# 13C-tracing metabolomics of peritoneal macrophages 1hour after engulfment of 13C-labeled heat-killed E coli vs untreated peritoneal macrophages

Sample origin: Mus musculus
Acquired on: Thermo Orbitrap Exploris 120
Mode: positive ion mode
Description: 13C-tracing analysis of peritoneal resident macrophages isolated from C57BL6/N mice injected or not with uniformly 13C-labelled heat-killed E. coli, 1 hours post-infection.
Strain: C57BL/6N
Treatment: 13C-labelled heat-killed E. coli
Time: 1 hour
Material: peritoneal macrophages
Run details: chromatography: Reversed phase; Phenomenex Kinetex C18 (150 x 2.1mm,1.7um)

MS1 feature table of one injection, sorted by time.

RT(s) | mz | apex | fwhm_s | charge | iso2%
113 | 140.068 | 1.0e5 | 6 | - | -
113 | 514.350 | 8.5e4 | 3 | - | -
113 | 397.238 | 7.5e4 | 8 | - | -
113 | 221.190 | 7.0e4 | 2 | - | -
113 | 365.193 | 1.4e5 | 8 | - | -
113 | 278.610 | 1.0e5 | 3 | - | -
113 | 279.156 | 8.6e4 | 5 | - | -
113 | 309.131 | 8.1e4 | 4 | - | -
113 | 452.277 | 7.8e4 | 2 | - | -
113 | 111.023 | 7.2e4 | 6 | - | -
113 | 114.964 | 7.0e4 | 8 | - | -
113 | 378.745 | 7.0e4 | 4 | - | -
113 | 196.017 | 6.9e4 | 7 | - | -
113 | 527.297 | 6.3e4 | 2 | - | -
113 | 179.064 | 6.3e4 | 2 | - | -
114 | 172.206 | 3.3e5 | 2 | - | -
114 | 371.240 | 1.9e5 | 2 | - | -
114 | 212.164 | 1.6e5 | 2 | - | -
114 | 230.175 | 1.4e5 | 1 | - | -
114 | 445.735 | 8.3e4 | 3 | - | -
114 | 353.157 | 8.2e4 | 2 | - | -
114 | 339.285 | 5.2e5 | 2 | - | -
114 | 337.278 | 1.7e5 | 1 | - | -
114 | 207.159 | 1.2e5 | 2 | - | -
114 | 331.248 | 1.1e5 | 2 | - | -
114 | 338.282 | 1.0e5 | 1 | - | -
114 | 251.162 | 8.1e4 | 2 | - | -
114 | 223.130 | 7.1e4 | 1 | - | -
114 | 243.196 | 6.3e4 | 6 | - | -
114 | 252.157 | 6.0e4 | 1 | - | -
114 | 367.209 | 1.1e6 | 2 | 1 | -
114 | 327.217 | 5.2e5 | 2 | 1 | -
114 | 349.258 | 2.2e5 | 3 | - | -
114 | 155.991 | 9.2e4 | 14 | - | -
114 | 443.262 | 8.3e4 | 1 | - | -
114 | 391.778 | 7.8e4 | 5 | - | -
114 | 786.449 | 7.5e4 | 1 | - | -
114 | 109.023 | 1.0e6 | 15 | - | -
114 | 109.522 | 9.1e5 | 14 | - | -
114 | 98.014 | 6.8e5 | 23 | - | -
114 | 110.521 | 4.0e5 | 14 | - | -
114 | 186.981 | 1.8e5 | 15 | - | -
114 | 288.641 | 1.7e5 | 2 | - | -
114 | 544.338 | 1.4e5 | 2 | - | -
114 | 378.242 | 1.3e5 | 10 | - | -
114 | 153.993 | 1.2e5 | 13 | - | -
114 | 601.335 | 1.0e5 | 6 | - | -
114 | 269.139 | 1.0e5 | 8 | - | -
114 | 197.117 | 8.6e4 | 8 | - | -
114 | 179.107 | 8.4e4 | 9 | - | -
114 | 786.890 | 6.3e4 | 2 | - | -
115 | 183.078 | 6.3e5 | 2 | - | -
115 | 165.711 | 3.2e5 | 2 | - | -
115 | 268.063 | 2.1e5 | 2 | - | -
115 | 411.304 | 1.3e5 | 4 | - | -
115 | 205.060 | 1.2e5 | 1 | - | -
115 | 381.188 | 9.6e4 | 8 | - | -
115 | 386.750 | 9.4e4 | 11 | - | -
115 | 164.206 | 9.0e4 | 2 | - | -
115 | 371.264 | 8.5e4 | 7 | - | -
115 | 402.735 | 7.2e4 | 3 | - | -
115 | 184.485 | 6.7e4 | 11 | - | -
115 | 232.137 | 4.3e5 | 2 | - | -
115 | 165.209 | 3.1e5 | 2 | - | -
115 | 187.227 | 2.1e5 | 3 | - | -
115 | 213.185 | 1.7e5 | 3 | - | -
115 | 164.708 | 1.1e5 | 1 | - | -
115 | 233.078 | 9.1e4 | 1 | - | -
115 | 413.266 | 7.4e4 | 9 | - | -
115 | 160.043 | 1.1e6 | 2 | - | -
115 | 166.714 | 1.0e6 | 2 | - | -
115 | 187.729 | 9.9e5 | 2 | - | -
115 | 166.213 | 9.9e5 | 2 | - | -
115 | 176.071 | 8.0e5 | 2 | - | -
115 | 331.418 | 7.3e5 | 2 | - | -
115 | 332.422 | 7.1e5 | 2 | - | -
115 | 357.088 | 5.0e5 | 2 | 1 | -
115 | 215.530 | 2.5e5 | 1 | - | -
115 | 329.411 | 2.4e5 | 2 | - | -
115 | 236.043 | 2.2e5 | 1 | - | -
115 | 330.415 | 2.2e5 | 2 | - | -
115 | 760.432 | 1.7e5 | 8 | - | -
115 | 219.195 | 1.3e5 | 2 | - | -
115 | 183.138 | 1.1e5 | 8 | - | -
115 | 379.251 | 9.5e4 | 8 | - | -
115 | 111.117 | 8.9e4 | 1 | - | -
115 | 144.138 | 8.4e4 | 2 | - | -
115 | 328.408 | 8.3e4 | 2 | - | -
115 | 399.266 | 7.7e4 | 4 | - | -
115 | 599.319 | 7.5e4 | 2 | - | -
115 | 422.743 | 7.3e4 | 4 | - | -
115 | 353.145 | 6.6e4 | 1 | - | -
116 | 399.764 | 1.1e6 | 9 | - | -
116 | 111.522 | 4.5e5 | 15 | - | -
116 | 111.519 | 2.6e5 | 13 | - | -
116 | 186.726 | 2.2e5 | 2 | - | -
116 | 295.152 | 1.6e5 | 2 | - | -
116 | 434.807 | 1.5e5 | 11 | - | -
116 | 289.138 | 1.2e5 | 3 | 2 | -
116 | 185.723 | 1.1e5 | 1 | - | -
116 | 464.313 | 7.8e4 | 3 | - | -
116 | 376.233 | 7.0e4 | 1 | - | -
116 | 318.191 | 6.9e4 | 1 | - | -
116 | 327.405 | 6.8e4 | 1 | - | -
116 | 309.652 | 6.8e4 | 2 | - | -
116 | 221.115 | 6.6e4 | 4 | - | -
116 | 241.143 | 6.6e4 | 4 | - | -
116 | 432.257 | 6.3e4 | 4 | - | -
116 | 253.180 | 6.1e4 | 2 | - | -
116 | 99.512 | 9.4e5 | 8 | - | -
116 | 184.986 | 4.7e5 | 18 | - | -
116 | 112.520 | 1.7e5 | 10 | - | -
116 | 271.274 | 1.7e5 | 2 | - | -
116 | 413.247 | 1.4e5 | 1 | - | -
116 | 158.986 | 1.2e5 | 16 | - | -
116 | 367.269 | 1.1e5 | 1 | - | -
116 | 216.196 | 7.4e4 | 1 | - | -
116 | 386.290 | 7.3e4 | 1 | - | -
116 | 229.216 | 6.6e4 | 1 | - | -
116 | 385.183 | 6.6e4 | 2 | - | -
116 | 226.180 | 1.3e6 | 2 | 1 | -
116 | 266.173 | 4.2e5 | 2 | - | -
116 | 367.173 | 2.3e5 | 2 | - | -
116 | 510.392 | 2.0e5 | 6 | 1 | -
116 | 318.300 | 2.0e5 | 1 | - | -
116 | 812.544 | 1.9e5 | 14 | - | -
116 | 389.251 | 1.8e5 | 2 | - | -
116 | 388.342 | 1.6e5 | 6 | - | -
116 | 384.296 | 1.4e5 | 2 | - | -
116 | 301.285 | 1.4e5 | 1 | - | -
116 | 362.217 | 1.3e5 | 2 | - | -
116 | 135.081 | 1.2e5 | 1 | - | -
116 | 359.440 | 1.1e5 | 1 | - | -
116 | 366.139 | 9.8e4 | 11 | - | -
116 | 351.178 | 7.1e4 | 7 | - | -
116 | 244.191 | 1.1e6 | 2 | 1 | -
116 | 230.248 | 7.3e5 | 2 | - | -
116 | 151.112 | 3.3e5 | 2 | - | -
116 | 361.447 | 2.3e5 | 2 | - | -
116 | 290.269 | 1.9e5 | 1 | - | -
116 | 504.308 | 1.7e5 | 4 | - | -
116 | 285.290 | 1.1e5 | 2 | - | -
116 | 401.266 | 1.1e5 | 9 | - | -
116 | 550.387 | 9.9e4 | 5 | - | -
116 | 117.960 | 8.9e4 | 15 | - | -
116 | 421.735 | 8.7e4 | 8 | - | -
116 | 259.190 | 7.9e4 | 9 | - | -
116 | 327.180 | 7.7e4 | 2 | - | -
116 | 577.519 | 7.6e4 | 12 | - | -
116 | 239.164 | 7.5e4 | 5 | - | -
116 | 529.312 | 7.0e4 | 2 | - | -
117 | 186.222 | 1.1e6 | 2 | - | -
117 | 369.264 | 3.8e5 | 2 | - | -
117 | 526.314 | 3.7e5 | 11 | 1 | -
117 | 113.017 | 3.0e5 | 12 | - | -
117 | 199.130 | 2.8e5 | 2 | - | -
117 | 230.106 | 2.7e5 | 2 | - | -
117 | 175.169 | 2.0e5 | 2 | - | -
117 | 351.214 | 1.5e5 | 16 | - | -
117 | 141.091 | 1.0e5 | 6 | - | -
117 | 394.242 | 9.6e4 | 11 | - | -
117 | 544.347 | 9.0e4 | 1 | - | -
117 | 255.196 | 6.4e4 | 5 | - | -
117 | 422.311 | 7.9e5 | 2 | 1 | -
117 | 130.533 | 4.7e5 | 16 | - | -
117 | 443.241 | 2.7e5 | 2 | 1 | -
117 | 250.619 | 2.4e5 | 2 | - | -
117 | 132.531 | 2.2e5 | 12 | - | -
117 | 413.780 | 1.8e5 | 9 | - | -
117 | 288.253 | 1.1e5 | 2 | - | -
117 | 157.159 | 1.0e5 | 1 | - | -
117 | 419.250 | 9.0e4 | 8 | - | -
117 | 885.549 | 8.9e4 | 11 | - | -
117 | 293.211 | 8.7e4 | 12 | - | -
117 | 255.159 | 8.6e4 | 5 | - | -
117 | 364.269 | 7.7e4 | 4 | - | -
117 | 478.293 | 7.7e4 | 11 | - | -
117 | 524.335 | 7.2e4 | 1 | - | -
117 | 346.259 | 6.6e4 | 5 | - | -
117 | 131.035 | 6.5e4 | 2 | - | -
117 | 393.298 | 1.1e6 | 10 | 1 | -
117 | 384.290 | 8.7e5 | 2 | 1 | -
117 | 400.266 | 5.3e5 | 8 | 2 | -
117 | 526.293 | 3.3e5 | 2 | 1 | -
117 | 790.559 | 3.1e5 | 13 | 1 | -
117 | 156.991 | 2.6e5 | 15 | - | -
117 | 759.930 | 2.0e5 | 8 | 1 | -
117 | 339.232 | 1.8e5 | 1 | - | -
117 | 272.258 | 1.6e5 | 2 | - | -
117 | 207.017 | 1.4e5 | 14 | - | -
117 | 311.222 | 1.2e5 | 13 | - | -
117 | 408.258 | 1.0e5 | 14 | - | -
117 | 249.221 | 9.8e4 | 3 | - | -
117 | 652.382 | 9.1e4 | 13 | - | -
117 | 401.245 | 8.9e4 | 9 | - | -
117 | 216.141 | 8.8e4 | 8 | - | -
117 | 723.542 | 7.6e4 | 8 | - | -
117 | 810.528 | 6.6e4 | 6 | - | -
117 | 131.534 | 5.6e5 | 12 | - | -
117 | 518.322 | 3.0e5 | 2 | 1 | -
117 | 139.988 | 2.3e5 | 15 | - | -
117 | 393.740 | 2.0e5 | 12 | - | -
117 | 245.211 | 2.0e5 | 5 | - | -
117 | 200.237 | 1.5e5 | 2 | - | -
117 | 402.735 | 1.1e5 | 10 | - | -
117 | 887.565 | 1.0e5 | 10 | - | -
117 | 369.225 | 9.6e4 | 13 | - | -
117 | 185.154 | 8.5e4 | 2 | - | -
117 | 863.565 | 8.4e4 | 8 | - | -
118 | 288.290 | 7.9e5 | 2 | 1 | -
118 | 244.264 | 2.0e5 | 3 | - | -
118 | 391.284 | 2.0e5 | 11 | - | -
118 | 296.146 | 1.6e5 | 2 | - | -
118 | 837.548 | 1.4e5 | 16 | - | -
118 | 219.196 | 1.3e5 | 1 | - | -
118 | 627.535 | 1.2e5 | 14 | - | -
118 | 406.748 | 1.1e5 | 14 | - | -
118 | 388.306 | 9.0e4 | 1 | - | -
118 | 279.156 | 7.8e4 | 1 | - | -
118 | 530.325 | 6.8e4 | 2 | - | -
118 | 344.280 | 5.8e5 | 1 | 1 | -
118 | 227.201 | 4.2e5 | 3 | - | -
118 | 762.528 | 3.3e5 | 14 | - | -
118 | 434.305 | 2.8e5 | 9 | - | -
118 | 304.285 | 2.0e5 | 2 | - | -
118 | 213.110 | 1.9e5 | 2 | - | -
118 | 91.505 | 1.3e5 | 17 | - | -
118 | 415.261 | 1.0e5 | 9 | - | -
118 | 419.756 | 7.5e4 | 5 | - | -
118 | 214.253 | 2.5e5 | 2 | - | -
118 | 119.014 | 1.9e5 | 15 | - | -
118 | 789.547 | 1.7e5 | 13 | - | -
118 | 418.748 | 1.5e5 | 12 | - | -
118 | 215.164 | 1.4e5 | 5 | - | -
118 | 678.471 | 1.3e5 | 6 | - | -
118 | 603.535 | 1.2e5 | 10 | - | -
118 | 263.125 | 1.0e5 | 3 | - | -
118 | 401.761 | 9.3e4 | 6 | - | -
118 | 420.764 | 8.3e4 | 12 | - | -
118 | 398.766 | 8.2e4 | 8 | - | -
118 | 256.264 | 7.9e4 | 14 | - | -
118 | 230.248 | 8.8e5 | 2 | 1 | -
118 | 298.274 | 4.2e5 | 2 | - | -
118 | 186.131 | 2.5e5 | 9 | - | -
118 | 280.264 | 1.1e5 | 2 | - | -
118 | 346.259 | 9.1e4 | 4 | - | -
118 | 179.143 | 8.1e4 | 2 | - | -
118 | 209.013 | 6.7e4 | 8 | - | -
118 | 173.154 | 6.6e4 | 1 | - | -
118 | 580.361 | 6.6e4 | 3 | - | -
118 | 333.204 | 6.3e4 | 4 | - | -
119 | 371.316 | 1.3e6 | 10 | 1 | -
119 | 214.180 | 1.4e5 | 2 | - | -
119 | 447.293 | 1.2e5 | 1 | - | -
119 | 113.071 | 1.2e5 | 2 | - | -
119 | 99.081 | 1.1e5 | 2 | - | -
119 | 414.281 | 1.1e5 | 9 | - | -
119 | 813.547 | 9.7e4 | 16 | - | -
119 | 311.146 | 9.4e4 | 3 | - | -
119 | 508.340 | 8.2e4 | 2 | - | -
119 | 132.035 | 7.9e4 | 8 | - | -
119 | 793.558 | 6.6e4 | 2 | - | -
119 | 338.267 | 6.6e4 | 1 | - | -
119 | 227.164 | 4.8e5 | 2 | 1 | -
119 | 702.563 | 3.8e5 | 12 | - | -
119 | 365.277 | 3.7e5 | 2 | - | -
119 | 689.560 | 3.5e5 | 13 | 1 | -
119 | 209.154 | 2.7e5 | 2 | - | -
119 | 451.194 | 2.0e5 | 2 | - | -
119 | 442.338 | 1.9e5 | 2 | - | -
119 | 342.780 | 1.9e5 | 9 | - | -
119 | 446.238 | 1.6e5 | 3 | - | -
119 | 763.531 | 1.6e5 | 12 | - | -
119 | 228.269 | 1.4e5 | 2 | - | -
119 | 385.834 | 1.1e5 | 11 | - | -
119 | 141.983 | 9.8e4 | 14 | - | -
119 | 153.127 | 8.7e4 | 7 | - | -
119 | 381.188 | 8.4e4 | 2 | - | -
119 | 425.311 | 8.3e4 | 1 | - | -
119 | 500.277 | 8.1e4 | 2 | - | -
119 | 114.017 | 7.8e4 | 12 | - | -
119 | 703.616 | 7.8e4 | 8 | - | -
119 | 435.307 | 7.5e4 | 6 | - | -
119 | 253.180 | 7.0e4 | 3 | - | -
119 | 125.096 | 6.6e4 | 1 | - | -
119 | 163.112 | 4.7e5 | 2 | - | -
119 | 249.162 | 3.2e5 | 2 | - | -
119 | 351.312 | 1.4e5 | 4 | - | -
119 | 240.232 | 1.3e5 | 2 | - | -
119 | 814.559 | 1.1e5 | 14 | - | -
119 | 316.285 | 9.4e4 | 3 | - | -
119 | 394.295 | 8.0e4 | 1 | - | -
119 | 502.498 | 7.4e4 | 6 | - | -
119 | 820.621 | 7.1e4 | 1 | - | -
119 | 120.026 | 6.9e4 | 9 | - | -
120 | 299.110 | 9.2e5 | 2 | 1 | -
120 | 788.544 | 3.4e5 | 15 | - | -
120 | 90.507 | 3.4e5 | 17 | - | -
120 | 277.128 | 3.0e5 | 2 | - | -
120 | 407.847 | 3.0e5 | 11 | 2 | -
120 | 836.545 | 2.6e5 | 18 | - | -
120 | 270.279 | 2.3e5 | 2 | - | -
120 | 195.138 | 1.3e5 | 5 | - | -
120 | 286.274 | 9.6e4 | 3 | - | -
120 | 203.091 | 8.1e4 | 1 | - | -
120 | 550.351 | 7.6e4 | 1 | - | -
120 | 183.138 | 6.8e4 | 3 | - | -
120 | 544.371 | 6.4e4 | 2 | - | -
120 | 213.600 | 5.4e5 | 2 | - | -
120 | 370.295 | 3.5e5 | 2 | - | -
120 | 234.114 | 2.4e5 | 2 | - | -
120 | 277.216 | 2.1e5 | 2 | - | -
120 | 130.522 | 2.1e5 | 12 | - | -
120 | 269.211 | 1.5e5 | 18 | - | -
120 | 235.130 | 1.4e5 | 2 | - | -
120 | 348.274 | 1.4e5 | 1 | - | -
120 | 322.186 | 1.3e5 | 1 | - | -
120 | 426.194 | 1.3e5 | 2 | - | -
120 | 717.622 | 1.1e5 | 12 | - | -
120 | 385.167 | 8.9e4 | 1 | - | -
120 | 375.212 | 8.9e4 | 2 | - | -
120 | 112.518 | 8.6e4 | 11 | - | -
120 | 317.196 | 7.8e4 | 1 | - | -
120 | 678.904 | 7.2e4 | 2 | - | -
120 | 424.766 | 7.0e4 | 4 | - | -
120 | 239.164 | 6.6e4 | 1 | - | -
120 | 760.514 | 6.5e4 | 5 | - | -
120 | 748.609 | 6.4e4 | 1 | - | -
120 | 352.291 | 1.1e6 | 11 | 2 | -
120 | 387.274 | 1.1e6 | 2 | 1 | -
120 | 701.560 | 9.5e5 | 11 | - | -
120 | 302.305 | 6.0e5 | 2 | 1 | -
120 | 340.230 | 4.0e5 | 2 | - | -
120 | 708.545 | 1.9e5 | 12 | - | -
120 | 838.560 | 1.8e5 | 16 | - | -
120 | 719.628 | 1.8e5 | 12 | 1 | -
120 | 230.106 | 1.7e5 | 1 | - | -
120 | 351.283 | 1.6e5 | 9 | - | -
120 | 318.300 | 1.6e5 | 1 | - | -
120 | 369.263 | 1.4e5 | 2 | - | -
120 | 185.117 | 1.4e5 | 1 | - | -
120 | 443.241 | 1.1e5 | 1 | - | -
120 | 214.601 | 1.0e5 | 2 | - | -
120 | 327.141 | 1.0e5 | 1 | - | -
120 | 195.102 | 1.0e5 | 9 | - | -
120 | 666.398 | 9.8e4 | 8 | - | -
120 | 625.519 | 6.9e4 | 11 | - | -
120 | 398.842 | 3.0e5 | 11 | - | -
120 | 155.107 | 1.5e5 | 4 | - | -
120 | 326.215 | 9.1e4 | 1 | - | -
120 | 391.333 | 8.0e4 | 6 | - | -
120 | 680.413 | 8.0e4 | 8 | - | -
121 | 407.346 | 5.8e5 | 11 | 1 | -
121 | 544.337 | 2.2e5 | 2 | - | -
121 | 336.278 | 1.7e5 | 8 | - | -
121 | 718.593 | 1.2e5 | 15 | - | -
121 | 288.641 | 1.1e5 | 2 | - | -
121 | 358.305 | 1.0e5 | 11 | - | -
121 | 394.338 | 1.3e5 | 10 | 2 | -
121 | 530.325 | 1.1e5 | 2 | - | -
121 | 431.756 | 1.0e5 | 11 | - | -
121 | 87.081 | 8.4e4 | 1 | - | -
121 | 149.023 | 6.5e4 | 2 | - | -
121 | 157.122 | 6.3e4 | 5 | - | -
121 | 678.507 | 1.1e6 | 12 | - | -
121 | 69.070 | 6.7e5 | 2 | - | -
121 | 398.340 | 5.2e5 | 12 | - | -
121 | 270.316 | 2.2e5 | 2 | - | -
121 | 78.287 | 2.2e5 | 12 | - | -
121 | 136.022 | 1.2e5 | 2 | - | -
121 | 700.490 | 1.0e5 | 11 | - | -
121 | 694.566 | 7.2e4 | 5 | - | -
121 | 357.301 | 7.5e5 | 10 | 2 | -
121 | 78.175 | 5.2e5 | 14 | - | -
121 | 342.278 | 4.1e5 | 11 | - | -
121 | 717.591 | 3.2e5 | 11 | - | -
121 | 674.512 | 2.9e5 | 17 | - | -
121 | 143.143 | 2.9e5 | 2 | - | -
121 | 184.073 | 2.8e5 | 12 | - | -
121 | 446.327 | 1.9e5 | 1 | - | -
121 | 261.110 | 1.9e5 | 2 | - | -
121 | 399.361 | 1.3e5 | 1 | - | -
121 | 740.644 | 1.1e5 | 16 | - | -
121 | 610.335 | 9.9e4 | 16 | - | -
121 | 298.274 | 9.8e4 | 1 | - | -
121 | 241.216 | 9.6e4 | 5 | - | -
121 | 247.227 | 9.1e4 | 2 | - | -
121 | 81.290 | 8.8e4 | 9 | - | -
121 | 790.623 | 7.8e4 | 13 | - | -
121 | 397.324 | 7.6e4 | 9 | - | -
122 | 344.289 | 4.2e5 | 11 | 2 | -
122 | 416.337 | 2.4e5 | 2 | - | -
122 | 385.333 | 2.3e5 | 9 | - | -
122 | 155.143 | 1.3e5 | 5 | - | -
122 | 742.651 | 1.2e5 | 16 | - | -
122 | 785.653 | 6.4e4 | 6 | - | -
122 | 679.511 | 4.3e5 | 12 | 1 | -
122 | 250.178 | 4.3e5 | 2 | - | -
122 | 284.295 | 4.1e5 | 2 | 1 | -
122 | 366.307 | 3.2e5 | 8 | 2 | -
